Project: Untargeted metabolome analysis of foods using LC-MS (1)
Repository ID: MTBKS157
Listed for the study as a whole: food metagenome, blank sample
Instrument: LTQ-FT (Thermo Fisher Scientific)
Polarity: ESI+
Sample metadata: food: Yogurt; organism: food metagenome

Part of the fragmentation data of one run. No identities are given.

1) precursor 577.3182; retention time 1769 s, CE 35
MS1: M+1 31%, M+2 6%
mz,intensity
359.181,32
361.153,36
371.246,67
377.156,31
389.180,49
424.216,225
432.275,80
442.243,490
460.219,999
523.216,50
541.297,185
559.400,174

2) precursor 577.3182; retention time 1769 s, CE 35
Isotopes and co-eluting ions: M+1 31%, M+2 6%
mz,intensity
371.189,51
389.146,46
424.178,214
425.231,58
432.229,64
442.179,432
443.203,102
460.236,999
461.321,187
523.254,41
541.321,143
542.323,46
559.299,199
560.330,46

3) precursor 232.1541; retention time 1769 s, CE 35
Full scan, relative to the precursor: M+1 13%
mz,intensity
84.827,337
173.005,999

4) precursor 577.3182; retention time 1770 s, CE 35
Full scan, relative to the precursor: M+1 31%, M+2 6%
mz,intensity
372.199,43
424.267,75
425.195,206
426.246,54
433.269,52
442.213,144
443.196,457
444.296,131
460.294,318
461.268,999
462.318,223
542.328,160
560.256,322
561.356,59

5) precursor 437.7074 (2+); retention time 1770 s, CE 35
mz,intensity
240.032,199
251.185,85
258.115,99
309.235,612
407.345,999
419.590,34
422.158,107
428.661,129
429.331,53
450.155,633
606.403,219
617.434,728
709.479,57

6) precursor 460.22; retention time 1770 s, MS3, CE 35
mz,intensity
272.170,74
343.100,36
359.274,36
361.306,34
406.193,45
424.345,473
432.137,110
442.201,999

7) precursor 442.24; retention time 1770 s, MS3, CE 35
mz,intensity
254.043,42
272.009,77
325.129,43
341.105,71
343.143,314
396.241,54
397.104,121
398.273,71
406.221,240
407.121,171
414.275,88
424.168,999
425.261,252

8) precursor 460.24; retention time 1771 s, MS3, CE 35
mz,intensity
272.151,52
343.082,41
361.214,40
406.176,40
416.261,44
424.207,490
432.206,92
442.224,999

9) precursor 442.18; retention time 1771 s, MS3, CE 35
mz,intensity
242.127,40
272.207,49
325.019,47
341.105,54
343.181,210
396.366,69
397.153,95
406.248,137
407.092,116
414.281,92
424.178,999
425.179,208

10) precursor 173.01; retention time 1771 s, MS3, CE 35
mz,intensity
84.893,999
154.028,45
154.830,57

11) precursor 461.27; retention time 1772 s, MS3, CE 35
mz,intensity
273.214,36
362.212,50
407.179,31
425.211,443
433.232,101
443.262,999

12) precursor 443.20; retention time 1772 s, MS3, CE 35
mz,intensity
242.975,32
255.255,38
273.105,39
324.988,38
342.073,61
343.062,141
344.196,163
398.080,133
399.357,41
407.201,194
408.094,105
415.327,35
425.172,999
426.177,201

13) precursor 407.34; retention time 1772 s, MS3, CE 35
mz,intensity
156.152,55
157.054,125
215.012,140
243.107,155
260.113,297
261.176,122
278.250,479
330.164,46
331.145,59
348.112,32
372.214,227
373.337,134
389.340,430
390.362,999

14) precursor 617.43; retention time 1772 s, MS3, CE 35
mz,intensity
350.414,259
367.341,489
390.226,310
407.348,182
442.166,170
470.289,531
488.478,596
520.406,165
530.507,999
555.326,117
582.367,150
583.472,205
599.417,875
600.463,653

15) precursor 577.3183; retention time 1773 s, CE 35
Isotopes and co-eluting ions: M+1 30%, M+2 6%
mz,intensity
361.202,43
371.161,74
377.244,32
389.167,58
406.166,30
424.181,269
432.304,87
442.127,510
460.198,999
523.275,43
541.265,204
559.306,206

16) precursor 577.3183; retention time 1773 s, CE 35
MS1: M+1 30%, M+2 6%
mz,intensity
371.201,53
377.237,36
389.070,53
424.202,184
425.216,63
432.237,63
442.168,404
443.221,120
460.195,999
461.297,239
541.336,132
542.348,43
559.325,209
560.373,59

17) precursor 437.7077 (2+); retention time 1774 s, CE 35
mz,intensity
183.215,31
240.115,209
251.125,104
258.110,93
309.253,531
407.268,999
422.118,136
428.692,136
450.150,701
451.276,49
606.506,197
617.398,682
618.482,53
709.549,48

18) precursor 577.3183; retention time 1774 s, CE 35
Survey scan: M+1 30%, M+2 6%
mz,intensity
424.375,71
425.216,178
426.206,76
433.294,50
442.167,128
443.200,442
444.275,118
460.235,251
461.241,999
462.235,238
542.367,146
543.399,57
560.307,231
561.339,65

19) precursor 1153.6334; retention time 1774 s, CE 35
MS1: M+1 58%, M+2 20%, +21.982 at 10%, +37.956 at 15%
mz,intensity
629.111,999
629.741,853
839.906,602
887.983,587

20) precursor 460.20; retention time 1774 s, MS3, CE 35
mz,intensity
272.296,37
343.130,31
361.157,52
406.302,33
407.293,32
424.228,514
432.299,111
442.187,999

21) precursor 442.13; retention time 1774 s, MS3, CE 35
mz,intensity
254.026,47
272.109,32
313.127,35
325.137,55
341.085,54
343.112,303
396.039,56
397.166,114
398.229,61
406.326,177
407.194,97
414.271,74
424.177,999
425.266,189

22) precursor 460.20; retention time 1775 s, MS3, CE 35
mz,intensity
272.216,39
343.001,38
361.107,62
416.360,33
424.205,514
432.334,96
442.175,999

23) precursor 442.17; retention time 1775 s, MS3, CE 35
mz,intensity
254.204,62
272.105,30
325.012,55
341.231,46
343.087,330
378.386,37
397.250,80
398.265,30
406.135,179
407.177,109
414.284,37
424.210,999
425.265,274

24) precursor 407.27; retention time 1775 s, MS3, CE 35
mz,intensity
157.087,80
215.038,53
243.164,287
251.198,39
260.174,383
261.173,100
278.063,450
371.304,32
372.254,243
373.326,59
389.250,359
390.301,999

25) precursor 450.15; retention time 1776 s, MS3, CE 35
mz,intensity
183.213,198
211.089,43
337.024,146
422.122,999

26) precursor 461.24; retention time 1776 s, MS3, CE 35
mz,intensity
362.158,42
407.183,37
425.236,494
426.161,32
433.302,92
443.193,999

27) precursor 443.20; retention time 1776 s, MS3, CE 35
mz,intensity
272.494,37
313.640,34
326.051,49
342.057,39
343.091,66
344.141,233
397.401,93
398.192,154
399.443,37
407.211,231
408.264,76
415.271,70
425.174,999
426.274,274

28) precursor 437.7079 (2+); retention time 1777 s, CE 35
mz,intensity
240.094,158
251.032,90
258.114,81
309.283,500
407.283,999
420.048,78
422.192,120
428.930,210
450.131,612
451.253,40
606.440,218
617.424,675
618.506,39
709.378,54

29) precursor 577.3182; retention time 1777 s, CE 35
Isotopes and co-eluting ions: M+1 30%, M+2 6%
mz,intensity
390.141,53
424.239,66
425.204,202
426.248,49
433.322,64
442.142,120
443.218,427
444.251,116
460.242,299
461.248,999
462.359,187
542.247,200
543.325,55
560.309,231

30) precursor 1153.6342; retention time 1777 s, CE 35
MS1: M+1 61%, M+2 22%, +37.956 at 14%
mz,intensity
763.386,262
838.759,999
946.271,216
1089.116,278
